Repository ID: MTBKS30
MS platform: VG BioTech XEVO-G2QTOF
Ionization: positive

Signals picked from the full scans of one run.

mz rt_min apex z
226.179 11.80 2.6e2 -
202.185 11.80 1.3e2 -
236.145 11.81 3.3e2 -
351.180 11.81 2.2e2 -
279.095 11.81 2.1e2 -
235.134 11.81 1.5e2 -
233.079 11.82 2.4e2 -
789.489 11.82 1.3e2 -
284.330 11.82 1.2e2 -
707.371 11.83 3.7e2 -
234.962 11.83 3.7e2 -
365.171 11.83 3.4e2 -
787.432 11.83 3.4e2 -
747.428 11.83 3.0e2 -
637.400 11.83 2.9e2 -
236.963 11.83 2.4e2 -
202.179 11.83 2.0e2 -
413.177 11.83 1.6e2 -
347.184 11.83 1.6e2 -
526.234 11.83 1.5e2 -
114.091 11.83 1.2e2 -
792.561 11.84 2.4e2 -
748.419 11.84 1.5e2 -
614.485 11.84 1.3e2 -
321.320 11.85 2.5e2 -
425.155 11.85 1.4e2 -
129.067 11.85 1.2e2 -
549.331 11.88 2.0e2 -
266.150 11.88 1.8e2 -
86.077 11.88 1.4e2 -
225.169 11.89 3.3e2 -
142.097 11.89 1.4e2 -
515.847 11.90 3.1e2 -
548.837 11.90 2.5e2 2
254.156 11.90 2.5e2 -
516.361 11.90 2.0e2 -
505.299 11.90 1.8e2 -
429.246 11.90 1.5e2 -
130.160 11.91 3.7e2 -
365.167 11.91 2.9e2 -
1014.661 11.91 2.4e2 -
493.841 11.91 2.3e2 -
112.087 11.91 2.3e2 -
485.322 11.91 1.9e2 -
570.335 11.91 1.6e2 -
246.117 11.91 1.4e2 -
793.529 11.92 2.7e2 -
570.346 11.92 2.4e2 -
100.075 11.92 2.1e2 -
231.098 11.92 2.0e2 -
549.840 11.92 1.6e2 -
277.107 11.92 1.4e2 -
537.871 11.93 2.8e2 -
970.635 11.93 2.7e2 -
882.591 11.93 2.6e2 1
236.141 11.93 2.0e2 -
369.198 11.93 1.4e2 -
184.985 11.93 1.3e2 -
795.550 11.93 1.3e2 -
363.155 11.94 3.0e2 -
728.596 11.94 1.5e2 -
548.812 11.94 1.4e2 -
429.238 11.94 1.3e2 -
337.214 11.95 2.6e2 -
525.219 11.95 2.4e2 -
240.165 11.95 2.0e2 -
415.196 11.95 1.5e2 -
482.799 11.95 1.3e2 -
112.083 11.95 2.4e2 -
516.353 11.95 2.1e2 -
170.098 11.95 2.1e2 -
354.411 11.95 1.9e2 -
413.178 11.95 1.5e2 -
970.656 11.95 1.4e2 -
235.137 11.95 1.2e2 -
749.532 11.96 3.7e2 -
365.172 11.96 3.2e2 -
882.608 11.96 3.0e2 -
111.022 11.96 2.4e2 -
381.166 11.96 2.0e2 -
235.178 11.96 1.9e2 -
353.218 11.96 1.8e2 -
191.961 11.96 1.7e2 -
816.645 11.96 1.2e2 -
772.604 11.96 1.2e2 -
254.150 11.97 3.2e2 -
289.142 11.97 3.1e2 -
837.593 11.97 2.8e2 1
515.860 11.97 2.6e2 -
353.210 11.97 1.9e2 -
661.491 11.97 1.4e2 -
662.457 11.98 2.0e2 -
684.563 11.98 1.9e2 -
640.534 11.98 1.9e2 -
240.156 11.98 1.6e2 -
129.065 11.98 1.4e2 -
275.137 11.98 1.2e2 -
705.471 11.99 2.4e2 -
158.114 11.99 1.6e2 -
234.961 12.02 2.7e2 -
